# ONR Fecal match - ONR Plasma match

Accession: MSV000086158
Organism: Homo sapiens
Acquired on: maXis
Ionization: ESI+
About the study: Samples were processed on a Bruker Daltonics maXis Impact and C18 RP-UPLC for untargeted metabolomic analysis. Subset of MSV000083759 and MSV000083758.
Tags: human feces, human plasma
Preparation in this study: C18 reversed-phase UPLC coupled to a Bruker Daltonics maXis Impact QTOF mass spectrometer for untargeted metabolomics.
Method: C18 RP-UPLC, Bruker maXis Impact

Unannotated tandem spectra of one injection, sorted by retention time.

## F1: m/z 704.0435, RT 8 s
       MZ Rel. Int.
===================
  644.010       100
  645.014        22
  602.024        10
  622.026         5

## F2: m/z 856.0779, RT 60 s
       MZ Rel. Int.
===================
  235.058       100
  644.012        33
  236.061        16
  645.015         4
  237.064         3
  233.076         3

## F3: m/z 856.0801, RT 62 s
       MZ Rel. Int.
===================
  235.058       100
  644.008        27
  236.064        11
  645.019         4
  239.087         3
  237.067         3

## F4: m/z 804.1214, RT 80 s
       MZ Rel. Int.
===================
  181.084       100
  183.099        90
  644.007        18
  182.084        10
  165.088         5
  184.101         4
  645.021         3

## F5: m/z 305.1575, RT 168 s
       MZ Rel. Int.
===================
  305.157       100
  137.060        90
  122.036        10
  138.063         7
  181.068         6
   94.042         5
  213.091         5
  151.037         4
  123.043         4
  153.070         4
  136.076         3
   91.054         3
  147.050         2
  152.063         2
  241.085         2
  189.044         2

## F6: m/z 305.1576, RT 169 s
       MZ Rel. Int.
===================
  305.157       100
  137.060        29
  122.037         4
  138.065         3
  153.068         1
  136.076         1
  181.064         1
  209.061         1
  213.094         1
  241.084         1

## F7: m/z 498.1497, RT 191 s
       MZ Rel. Int.
===================
  495.149       100
  185.081        34
  496.150        32
  375.198        23
  317.084        11
  283.151         7
  376.200         6
  441.170         5
  153.053         4
  115.041         4
  209.079         4
  140.067         4
  186.085         4
  194.054         4
  197.082         4
  191.035         3
  415.194         3
  377.205         3
  275.072         3
  154.063         2
  498.154         2
  486.129         2
  183.065         2
  206.055         2
  166.061         2
  193.048         2
  323.053         2
  411.128         2

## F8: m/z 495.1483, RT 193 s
       MZ Rel. Int.
===================
  495.148       100
  375.200        13
  251.126         3
  415.187         3
  301.070         3
  167.072         3
  376.204         3
  185.084         2
  181.086         2
  211.098         2
  195.064         2
  323.052         1
  123.045         1
  327.138         1
  243.058         1
  279.087         1
  194.058         1
  307.120         1
  441.177         1
  309.137         1
  205.046         1
  142.935         1
  283.147         1
  239.093         1
  457.138         1
  161.061         1
  295.093         1
  133.064         1

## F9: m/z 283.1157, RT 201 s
       MZ Rel. Int.
===================
  283.115       100
  281.137        27
  265.143        17
  119.084         6
  125.062         6
  247.143         5
  177.140         5
  161.097         5
  172.063         5
  139.075         4
  147.117         4
  173.099         4
  191.157         4
  125.092         4
  144.066         4
  143.088         3
  123.078         3
  128.071         3
  108.046         3
  165.091         3
  137.097         3
  109.066         3
  266.139         3
  149.094         3
  223.092         3
  191.043         3
  123.048         3
  223.146         3

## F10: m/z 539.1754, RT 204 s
       MZ Rel. Int.
===================
  539.175       100
  419.226        15
  283.153        14
  281.136         7
  420.230         5
  284.153         2
  181.052         2
  279.121         2
  283.113         2
  282.141         2
  323.149         2
  153.056         1
  459.221         1
  537.201         1
  239.087         1
  325.164         1
  151.044         1
  213.072         1
  469.169         1
  438.244         1
  259.088         1
  427.185         1
  219.015         1
  243.125         1
  351.118         1
  369.083         1
  163.038         1

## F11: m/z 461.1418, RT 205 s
       MZ Rel. Int.
===================
  393.210       100
  394.217        30
  461.142        18
  205.050        15
  140.070         7
  209.087         6
  395.213         6
  203.033         5
  431.139         5
  247.064         5
  264.060         5
  459.244         5
  153.054         5
  299.116         4
  458.254         4

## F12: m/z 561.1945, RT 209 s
       MZ Rel. Int.
===================
  481.264       100
  561.197        39
  482.265        22
  323.146        15
  281.137        12
  307.124        11
  265.102         9
  139.040         6
  268.083         6
  283.152         6
  399.139         5
  321.123         5
  483.258         4
  156.074         4
  205.046         4
  559.230         4
  267.155         4
  279.120         4
  319.109         3
  269.086         3
  388.187         3
  401.159         3
